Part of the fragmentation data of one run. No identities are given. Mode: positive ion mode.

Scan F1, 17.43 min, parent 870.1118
Ion m/z	I
339.9476	15
467.9266	2
496.0571	100
514.0729	7
569.3210	2
759.4742	2
769.5503	4
851.5834	2
852.5937	10
853.3394	37

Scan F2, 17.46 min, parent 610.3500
Ion m/z	I
152.9595	21
165.0589	8
209.0435	8
241.0234	4
253.0981	5
285.0592	28
291.2101	26
329.0948	6
335.2224	12
355.0484	6
466.2172	13
467.1854	100
592.3627	8
593.3443	49

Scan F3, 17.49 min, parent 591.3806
Ion m/z	I
239.1124	19
296.1559	50
334.1477	16
383.2673	17
427.2883	50
440.3254	100
443.2408	14
457.2609	13
485.3534	26
500.3521	16
515.3314	50
528.3289	26
573.3546	12
574.3758	60

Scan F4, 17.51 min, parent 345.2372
Ion m/z	I
233.0417	15
245.1273	100
261.1656	2
289.1435	14
299.1918	3
309.1726	3
313.1887	21
315.2104	16
317.1908	4
326.3229	4
327.1907	45
328.1757	3

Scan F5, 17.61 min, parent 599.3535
Ion m/z	I
221.0332	17
277.0886	2
305.1071	3
313.2042	2
323.1597	5
347.1762	5
395.2133	10
437.2152	39
543.2792	100
544.2360	4
581.2436	6
582.3245	6

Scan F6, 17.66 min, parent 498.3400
Ion m/z	I
104.0688	8
105.0597	3
184.0061	31
185.0088	12
185.9884	5
441.1951	3
452.2950	2
478.3272	4
479.3363	75
480.3236	100

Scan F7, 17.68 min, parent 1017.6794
Ion m/z	I
478.3155	16
496.3387	94
504.3273	11
510.3512	7
522.3505	100
536.3680	6
625.4422	41
679.3862	7

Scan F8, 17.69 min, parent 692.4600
Ion m/z	I
183.9980	39
545.3162	8
562.3813	3
563.2772	27
578.2686	6
600.5061	5
601.3644	40
618.4567	15
619.3621	100
632.4734	9
657.4341	30
674.3755	17
675.4131	81
676.1368	3

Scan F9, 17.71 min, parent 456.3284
Ion m/z	I
227.0860	57
271.1685	6
288.2612	9
313.1421	100
315.1905	27
316.1715	31
333.2184	11
353.2109	33
377.2549	42
385.3020	28
386.2841	21
438.4109	15
439.2988	99
456.3277	7

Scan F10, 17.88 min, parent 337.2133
Ion m/z	I
107.0720	4
149.0296	4
201.0766	18
229.1044	3
279.0771	2
281.1212	100
295.1549	2
301.2257	8
302.2637	5
309.1751	9
319.2366	28
320.2560	12

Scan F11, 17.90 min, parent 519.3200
Ion m/z	I
449.2289	3
459.2119	89
460.1816	100
460.8487	6
483.3051	7
487.2565	30
501.2816	10
502.2534	2

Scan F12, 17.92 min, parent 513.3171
Ion m/z	I
302.0775	20
330.1609	26
359.1788	66
379.1260	32
457.1930	65
475.2145	77
477.2368	78
478.0817	20
494.5353	25
495.3296	100
496.3374	99
504.0543	20
504.8390	22
513.3232	82

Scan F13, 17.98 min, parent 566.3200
Ion m/z	I
93.0692	2
109.0220	3
121.0639	42
147.0793	9
151.0145	14
152.0181	4
153.0115	100
153.0459	3
163.1106	2
165.0897	20
197.0373	2
209.1156	3
247.2037	20
291.2297	12

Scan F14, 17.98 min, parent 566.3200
Ion m/z	I
152.9586	11
165.0265	3
209.0367	8
241.0062	2
285.0405	9
291.1790	5
297.0887	2
329.0792	3
335.1982	5
422.1581	7
423.1354	100
549.2233	29

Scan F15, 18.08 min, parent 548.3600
Ion m/z	I
379.2478	19
384.2705	23
397.2922	35
400.2333	13
414.2621	16
419.1495	21
425.3064	15
428.2633	10
441.3661	14
442.3293	70
471.4739	9
472.3507	100
485.3464	27
531.3568	37

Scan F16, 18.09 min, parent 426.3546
Ion m/z	I
247.1967	8
255.1277	8
265.2104	17
269.1462	11
283.1466	16
297.1750	12
311.1920	10
352.1821	35
353.1925	6
367.2523	66
390.2490	8
408.2588	20
409.2580	17
426.3507	100

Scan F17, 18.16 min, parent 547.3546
Ion m/z	I
339.2417	11
352.2150	9
366.2659	10
378.2111	25
383.2592	32
396.3059	42
399.2387	21
413.2513	19
424.3074	16
427.2682	11
441.3416	77
471.3063	100
484.3264	27
530.3760	48

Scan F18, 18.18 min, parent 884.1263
Ion m/z	I
339.9648	12
510.0662	100
528.0804	8
866.9726	11

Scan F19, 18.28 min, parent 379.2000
Ion m/z	I
219.1240	3
250.0996	6
295.1656	2
305.2616	3
323.1484	54
333.3069	6
343.2083	33
344.2470	5
346.1948	9
347.1906	100
347.9992	2
351.3112	7
361.2524	31
362.1484	19

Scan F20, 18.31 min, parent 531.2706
Ion m/z	I
119.0798	22
133.0255	19
235.1439	44
243.0907	19
279.0941	11
307.1069	46
387.2035	11
389.3112	81
390.3224	100
397.1848	35
411.1979	64
512.3312	8
513.3567	28
514.3727	9

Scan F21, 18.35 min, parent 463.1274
Ion m/z	I
196.9749	11
308.2638	4
347.2760	5
389.1698	100
407.1967	20
417.2430	14
420.2401	8
425.2886	8
427.2409	16
431.3215	13
435.2954	8
444.2811	13
445.2779	40
446.2540	6

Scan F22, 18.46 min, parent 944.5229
Ion m/z	I
549.3099	53
569.3779	16
602.7359	18
684.5856	15
703.4119	40
793.5756	52
814.7064	14
821.6738	14
833.5683	69
898.3089	24
908.5662	26
926.5095	75
927.5302	100
944.5362	69

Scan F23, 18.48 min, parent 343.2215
Ion m/z	I
233.1942	6
269.2082	5
273.2042	5
283.2222	8
285.2662	5
286.2408	5
287.1195	46
297.2088	8
301.1793	8
307.2828	12
315.2235	84
316.2667	7
325.1571	100
326.7904	13

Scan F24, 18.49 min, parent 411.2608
Ion m/z	I
133.0640	28
233.1494	9
245.1493	40
281.1259	100
293.2067	5
305.2063	31
315.2270	74
327.0760	32
341.1828	53
351.2033	16
369.1214	5
375.2839	88
393.2738	5
411.2581	51

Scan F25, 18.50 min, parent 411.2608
Ion m/z	I
132.9997	3
271.0999	5
281.0850	11
341.1543	24
351.1668	100
355.1774	6
369.0887	12
375.2286	13
393.2382	12
402.7058	2

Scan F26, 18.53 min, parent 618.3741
Ion m/z	I
291.2417	13
335.3007	12
364.3283	12
529.4285	12
531.3298	14
545.3566	17
573.4405	12
574.3701	13
575.3927	17
583.4271	18
588.3618	14
600.2507	61
601.3273	100
609.5953	15

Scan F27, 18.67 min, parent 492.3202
Ion m/z	I
104.1066	17
184.0725	85
195.1365	25
270.2767	25
324.1072	18
324.2137	26
362.1534	24
380.1698	32
385.3044	19
386.3081	38
403.1738	100
418.2237	26
433.2681	33
436.2297	47

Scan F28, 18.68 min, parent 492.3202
Ion m/z	I
403.1884	8
418.3836	3
419.2275	11
421.2556	3
422.2774	3
435.2235	5
436.1844	25
447.3275	3
456.2967	6
457.3129	4
474.2287	23
475.2840	100
476.0454	7
483.2174	3

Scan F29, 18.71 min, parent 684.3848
Ion m/z	I
341.0234	3
355.0675	4
419.1852	7
429.0264	15
493.3180	3
573.2952	23
666.6630	14
667.3766	100

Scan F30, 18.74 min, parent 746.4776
Ion m/z	I
183.9957	25
491.3328	2
561.3923	7
599.3353	53
605.5537	35
617.3083	100
618.0800	3
655.4102	62
673.3111	42
685.4760	3
703.5511	4
711.4680	65
728.2602	12
729.4645	23

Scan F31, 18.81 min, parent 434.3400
Ion m/z	I
184.0209	3
333.2209	100
334.2290	39
345.2397	3
363.2323	67
364.2386	26
403.3042	12
404.3215	7
415.2972	15
416.3088	12

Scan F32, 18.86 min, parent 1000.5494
Ion m/z	I
265.1032	6
457.2214	5
475.3068	14
549.3115	100
569.3209	10
741.3626	56
759.3663	54
759.9882	5
793.3676	18
833.5240	41
964.7729	6
965.5304	27
982.5528	6
983.5342	3

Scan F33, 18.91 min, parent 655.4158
Ion m/z	I
153.0115	7
184.0722	100
185.0759	11
219.1727	30
259.1676	19
298.3085	43
324.3055	15
340.3000	8
580.8806	22
595.9319	8
596.9130	45
599.3538	10
614.9222	7
637.9744	30

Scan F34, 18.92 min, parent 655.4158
Ion m/z	I
183.9931	7
259.0721	17
298.2577	5
519.2628	3
543.2151	2
581.3867	10
596.7440	3
598.2178	2
599.3281	33
600.3540	3
625.4880	4
637.3857	100
638.1260	15
639.2009	2

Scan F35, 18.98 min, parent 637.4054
Ion m/z	I
188.0187	3
203.0373	9
259.1169	100
260.1276	4
379.2051	2
581.3370	17

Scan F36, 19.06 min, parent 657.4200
Ion m/z	I
298.2596	6
299.2673	6
341.3220	7
540.4484	6
597.3493	21
599.2261	8
601.3458	13
611.4075	15
621.4075	7
622.4830	5
627.3721	22
639.2762	100
640.2859	53
641.4933	8

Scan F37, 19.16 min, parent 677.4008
Ion m/z	I
595.4028	2
617.3976	75
647.4398	3
659.3266	4
660.4219	96
661.1928	3
677.4029	100

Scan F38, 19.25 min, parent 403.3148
Ion m/z	I
143.0408	3
251.1268	31
293.1575	2
303.2030	9
311.2211	7
315.2197	27
321.2168	5
329.2033	3
333.2220	100
343.2169	3
347.1635	8
367.2273	2
385.2350	15

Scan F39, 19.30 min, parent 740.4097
Ion m/z	I
173.0291	5
291.2504	3
457.2681	3
475.2635	24
493.3026	4
573.3719	10
599.5287	9
607.3013	5
642.5388	2
694.4362	2
704.5290	10
705.3824	100
722.5856	11
723.4152	38

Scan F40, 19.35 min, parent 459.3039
Ion m/z	I
290.1590	10
311.1664	12
325.1400	11
339.2114	12
353.1877	7
366.2411	14
383.2509	50
396.2371	35
399.2265	5
403.1887	54
413.2749	5
423.3314	6
441.3161	26
442.3019	100

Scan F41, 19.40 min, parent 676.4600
Ion m/z	I
184.0109	4
529.3868	3
545.3360	7
546.3179	37
547.3011	53
564.3583	7
585.3513	12
601.6743	8
602.4488	35
603.3435	100
603.9707	5
641.4501	29
658.6030	13
659.4284	87

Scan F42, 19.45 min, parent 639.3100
Ion m/z	I
526.2162	3
527.2781	6
581.4097	15
582.3082	100
583.2076	78
584.0120	3

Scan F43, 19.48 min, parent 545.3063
Ion m/z	I
183.0537	3
184.0450	2
209.1939	2
235.1202	3
309.2166	3
323.1722	6
433.1917	6
471.2653	9
485.3081	11
486.3312	3
489.2122	35
517.2918	3
527.3185	100
528.3571	91

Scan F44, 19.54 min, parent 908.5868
Ion m/z	I
459.2951	17
477.4263	17
723.6272	20
767.7570	17
772.6580	24
806.5540	21
810.7159	20
848.7004	51
851.5790	19
864.6431	23
872.4723	28
873.6597	63
890.5425	100
891.6802	60

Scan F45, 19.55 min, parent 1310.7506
Ion m/z	I
504.1905	32
658.1284	77
665.4881	33
978.4622	22
1060.4644	31
1176.6044	52
1180.4521	32
1194.6326	47
1225.5498	57
1263.9490	68
1267.0884	77
1267.8809	100
1275.7974	33
1295.8367	46

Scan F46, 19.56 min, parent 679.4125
Ion m/z	I
401.2198	8
619.4700	7
649.3760	5
661.4059	15
662.4791	100

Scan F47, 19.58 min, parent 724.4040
Ion m/z	I
184.0483	5
361.2640	26
364.2381	100
539.3369	8
583.5479	6
600.5016	6
637.4777	11
664.3887	11
681.5520	10
688.5913	6
689.4893	12
694.3988	12
706.5110	51
707.5480	56

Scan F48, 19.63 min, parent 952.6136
Ion m/z	I
341.3180	12
519.2968	13
622.6880	11
811.5821	13
852.4386	13
867.5620	38
891.5084	13
892.5905	18
896.7178	17
906.1707	12
908.6107	12
922.5232	20
934.4488	68
935.7112	100

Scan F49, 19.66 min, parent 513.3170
Ion m/z	I
135.0134	8
184.0427	9
191.0549	13
209.0667	53
265.1236	19
341.1325	27
415.2767	10
457.2185	89
467.2194	20
469.3418	17
477.3495	9
494.3382	51
495.3143	100
496.3488	40

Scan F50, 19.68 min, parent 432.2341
Ion m/z	I
289.0268	74
320.9779	15
322.9162	14
331.2548	22
333.2589	22
349.2263	100
350.2251	38
361.2056	38
362.2574	17
376.2361	12
403.3815	29
404.2911	16
414.2970	47
415.2208	86

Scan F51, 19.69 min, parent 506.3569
Ion m/z	I
104.0569	8
124.9230	4
180.9505	9
183.9863	6
240.0254	20
365.2719	100
435.2625	8
436.3179	5
446.2743	7
447.2336	6
450.2308	5
488.2602	32
489.3001	14
497.8797	9

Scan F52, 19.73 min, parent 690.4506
Ion m/z	I
184.0692	2
505.2574	7
543.3140	8
561.2662	93
562.2122	2
599.3737	24
617.2993	100
618.3021	3
655.5574	7
672.5386	7
673.4203	15
681.6044	11

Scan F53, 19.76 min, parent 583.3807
Ion m/z	I
219.1136	100
454.2466	2
523.3793	5
526.1682	9
527.2183	55
565.3438	4
566.3888	14
583.3823	3

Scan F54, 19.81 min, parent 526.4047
Ion m/z	I
195.0868	2
211.0620	6
267.1174	5
326.1768	8
344.1909	100
345.1768	4
365.2081	4
385.2722	13
469.1618	4
470.1437	18
471.2156	8
508.3489	12
509.3832	8

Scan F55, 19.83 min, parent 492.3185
Ion m/z	I
310.2509	4
324.1869	11
419.2338	6
421.2468	15
422.2388	15
433.2366	16
435.2732	6
436.2040	28
454.2922	4
455.3796	13
456.3424	20
474.3284	22
475.2626	100
475.9290	4

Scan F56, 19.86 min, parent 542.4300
Ion m/z	I
195.0780	20
196.0860	16
197.0739	3
281.1287	35
282.1399	41
283.1367	14
311.1713	3
341.1735	3
358.2116	53
359.2068	100
360.2077	45
523.4404	4
524.3914	7
525.3543	7

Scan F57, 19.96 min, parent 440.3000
Ion m/z	I
267.2637	2
284.2738	11
285.2762	23
286.2899	16
336.1129	5
397.2805	4
420.3315	6
421.3121	92
422.2971	100

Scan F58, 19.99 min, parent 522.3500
Ion m/z	I
184.0247	57
184.8564	2
364.2279	5
465.3271	9
466.3086	13
479.3629	4
486.3134	3
487.3702	2
504.3501	100
505.2787	7

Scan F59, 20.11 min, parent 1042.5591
Ion m/z	I
289.1151	18
493.2245	51
573.3159	17
737.3920	3
741.4536	2
777.3828	100
778.0798	4
857.4836	30
909.5246	6
927.4046	7
969.3379	2
1025.5142	17
1042.5723	2

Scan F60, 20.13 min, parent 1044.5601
Ion m/z	I
289.2085	17
493.3788	27
494.3168	48
495.3317	24
575.3972	15
777.5193	14
778.4376	74
779.4451	100
858.5372	17
859.4888	53
911.5327	9
929.4885	12
1026.5750	14
1027.5863	34

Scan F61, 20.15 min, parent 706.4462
Ion m/z	I
184.0163	94
521.2434	18
559.3865	12
565.4748	5
577.2825	100
615.3708	14
633.2044	23
650.4019	4
661.4819	7
670.5521	6
671.4739	14
676.4287	4
688.4794	48
689.5457	45

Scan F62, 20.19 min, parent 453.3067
Ion m/z	I
229.1010	8
329.2288	17
365.1822	47
366.2059	8
371.2035	34
379.1360	7
383.2152	40
397.2290	25
417.3219	81
418.3476	16
434.3300	7
435.2939	83
436.2757	24
453.3046	100

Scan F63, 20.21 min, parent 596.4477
Ion m/z	I
140.9846	4
237.0553	8
281.1024	19
286.2823	2
293.1971	5
304.2686	4
337.1616	100
338.1654	7
414.2195	40
415.2009	3
455.4343	3
566.4056	3
578.3353	13
579.3636	7

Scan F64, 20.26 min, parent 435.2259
Ion m/z	I
305.0786	4
323.0964	18
361.1417	24
379.1651	100
417.2382	14

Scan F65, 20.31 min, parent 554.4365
Ion m/z	I
267.0999	4
270.2642	3
295.1516	86
324.1770	4
354.1874	6
356.1818	4
372.2174	100
413.2599	33
498.3140	3
506.4225	6
510.4220	8
511.2700	3
536.5699	39
537.4155	13

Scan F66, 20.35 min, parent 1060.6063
Ion m/z	I
251.1744	7
265.1949	6
493.4323	3
535.2798	24
549.3345	31
609.4462	3
777.6017	4
819.4523	100
820.6877	3
833.5552	94
875.5324	4
1034.4355	3
1042.6869	10
1043.6161	22

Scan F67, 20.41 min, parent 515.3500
Ion m/z	I
133.0849	13
146.9806	35
165.0899	12
315.1745	19
316.1812	12
386.2023	10
441.2525	13
443.3465	17
444.3492	100
445.3523	18
456.2809	21
459.2632	12
479.2857	10
479.3815	15

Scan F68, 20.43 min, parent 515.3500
Ion m/z	I
386.1818	4
441.2809	25
442.2721	100
444.3571	4
456.2854	3
459.2744	4
497.4507	7
498.3315	14

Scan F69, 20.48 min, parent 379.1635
Ion m/z	I
251.0159	4
267.0437	5
305.0499	8
309.0367	12
319.1648	5
323.0756	100
324.0271	2
333.1838	8
343.2462	9
347.1476	8
351.2646	5
360.4068	6
361.1684	64
362.1516	6

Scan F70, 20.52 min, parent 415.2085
Ion m/z	I
91.0419	3
119.0498	100
126.9722	8
133.0129	5
247.0779	3
277.0533	9
279.1601	3
295.0813	27
327.0395	4
359.1668	4
369.2729	3
397.2492	13
398.2339	3

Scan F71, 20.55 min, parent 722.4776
Ion m/z	I
177.0243	100
184.1324	2
221.1519	3
291.1505	8
309.2120	4
335.1838	6
364.3035	3
485.3598	2
537.4447	2
661.4572	3
662.4449	24
687.4838	3
704.4828	8
705.4645	95

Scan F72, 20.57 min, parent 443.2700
Ion m/z	I
288.2650	7
317.1284	4
331.1914	5
368.1790	4
369.2280	8
373.1325	4
386.2037	6
387.1870	100
388.1761	11
397.2425	4
407.2637	4
424.2896	5
425.2811	36
426.2316	4

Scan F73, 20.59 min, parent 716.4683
Ion m/z	I
184.0093	9
475.2474	5
531.1775	27
569.3354	16
573.5237	3
575.5364	8
587.2413	100
643.2488	11
656.4915	4
657.4208	8
680.4576	6
681.4897	6
698.4549	22
699.4601	38

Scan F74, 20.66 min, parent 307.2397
Ion m/z	I
145.0677	19
195.0910	14
201.1129	57
251.0682	100
289.1801	8
290.1944	2

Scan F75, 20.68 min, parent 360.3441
Ion m/z	I
122.0321	5
270.2112	5
298.2794	17
304.2514	100
305.0870	3
314.2306	3
342.2375	20
343.2387	6

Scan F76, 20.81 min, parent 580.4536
Ion m/z	I
184.0271	2
221.0694	3
265.0774	5
319.2651	2
321.1502	100
322.1259	4
336.2811	7
398.2064	39
525.1304	25
562.3787	8
563.3328	2
571.5573	7

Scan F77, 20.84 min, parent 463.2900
Ion m/z	I
333.1238	4
351.1653	5
389.1854	59
389.8074	2
407.2166	100
445.2693	55

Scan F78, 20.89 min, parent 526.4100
Ion m/z	I
184.0010	30
184.9939	12
211.0281	100
267.0826	50
270.1985	6
326.1357	8
344.1649	59
385.2418	33
470.2079	8
478.3773	16
482.3752	22
507.3764	41
508.3390	74
509.3571	31

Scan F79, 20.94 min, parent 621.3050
Ion m/z	I
415.1315	1
565.2548	55
566.2674	12
603.3877	1
621.3021	100

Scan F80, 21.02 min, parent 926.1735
Ion m/z	I
339.9783	9
524.1968	2
552.1388	100
552.8112	4
570.1288	11
665.5444	3
666.5316	3
908.5634	2
909.2000	10

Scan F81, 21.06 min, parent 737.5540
Ion m/z	I
184.1217	11
263.1771	45
552.5464	21
596.6704	15
639.5272	34
677.5825	18
681.3846	13
691.5786	11
694.4467	11
701.5473	18
707.3964	11
719.4053	100
720.4210	91
721.5020	15

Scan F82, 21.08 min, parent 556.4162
Ion m/z	I
195.0748	6
197.0465	4
241.0513	6
256.2916	4
270.2441	41
297.1271	100
304.2658	11
360.2619	9
374.1850	14
415.2762	26
500.3148	10
538.2963	17
539.3508	20
556.4241	58

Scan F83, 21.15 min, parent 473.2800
Ion m/z	I
151.0837	3
163.1028	4
311.1084	35
323.0993	7
365.1552	2
389.1845	100
389.7941	4
399.1724	8
417.2036	28
455.2649	27

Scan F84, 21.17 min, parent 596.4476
Ion m/z	I
97.0278	8
141.0536	63
209.1156	8
219.0999	4
225.0742	4
237.1104	22
256.2616	8
263.1262	4
281.1363	100
293.1724	7
304.2823	10
337.1985	80
548.4275	6
596.4481	33

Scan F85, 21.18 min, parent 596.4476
Ion m/z	I
140.9721	3
281.1029	22
286.2719	2
304.2611	4
337.1707	100
338.2195	3
414.2332	3
578.3550	5

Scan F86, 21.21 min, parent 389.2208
Ion m/z	I
129.0114	20
136.9614	6
270.1982	9
298.2427	15
315.2562	42
329.2363	7
332.2838	66
333.1609	100
343.2982	10
353.2380	11
361.2340	7
370.3224	10
371.2162	58
372.1989	7

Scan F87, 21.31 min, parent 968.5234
Ion m/z	I
289.1384	6
419.2640	8
475.2988	4
573.3541	17
703.3849	100
759.4691	7
817.4865	17
835.3434	6
853.4838	5
857.4321	35
912.6544	4
933.6927	5
950.7375	15
951.5977	48

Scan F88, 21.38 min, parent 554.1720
Ion m/z	I
197.1150	5
267.1814	3
270.2262	8
284.2693	4
295.1535	57
327.2211	7
358.1831	6
372.2134	63
413.2409	26
498.2899	4
510.5178	5
535.7924	8
536.4250	50
537.4424	100

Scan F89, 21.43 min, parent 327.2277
Ion m/z	I
134.9969	8
215.0504	15
245.1047	11
250.9673	33
253.1184	12
271.1126	51
281.2809	11
285.2221	9
291.2531	9
298.2668	31
299.2363	39
308.2945	14
309.2207	100
310.2708	12

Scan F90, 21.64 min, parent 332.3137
Ion m/z	I
86.0957	1
122.0657	35
123.0399	1
262.1939	1
270.2791	2
275.2022	1
276.2009	1
284.2608	26
285.1840	1
296.3456	1
297.2067	2
314.2664	25
315.2528	13
332.3087	100

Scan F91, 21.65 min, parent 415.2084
Ion m/z	I
91.0531	3
119.0401	100
126.9843	8
132.9861	5
247.0770	3
270.2096	6
277.0589	7
279.0788	4
295.0354	29
359.1306	4
397.2612	10
398.2534	2

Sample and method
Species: Homo sapiens
Instrument: LTQ Orbitrap Velos
Preparation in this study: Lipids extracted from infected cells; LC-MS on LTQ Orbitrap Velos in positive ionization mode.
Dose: MOI 5
Strain: 2B4
Material: cells
Method: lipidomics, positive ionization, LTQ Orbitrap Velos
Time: 0 h post-infection
Treatment: mock infection
Title: Lipidomics charactarization of SARS infected 2B4 cells positive ionization
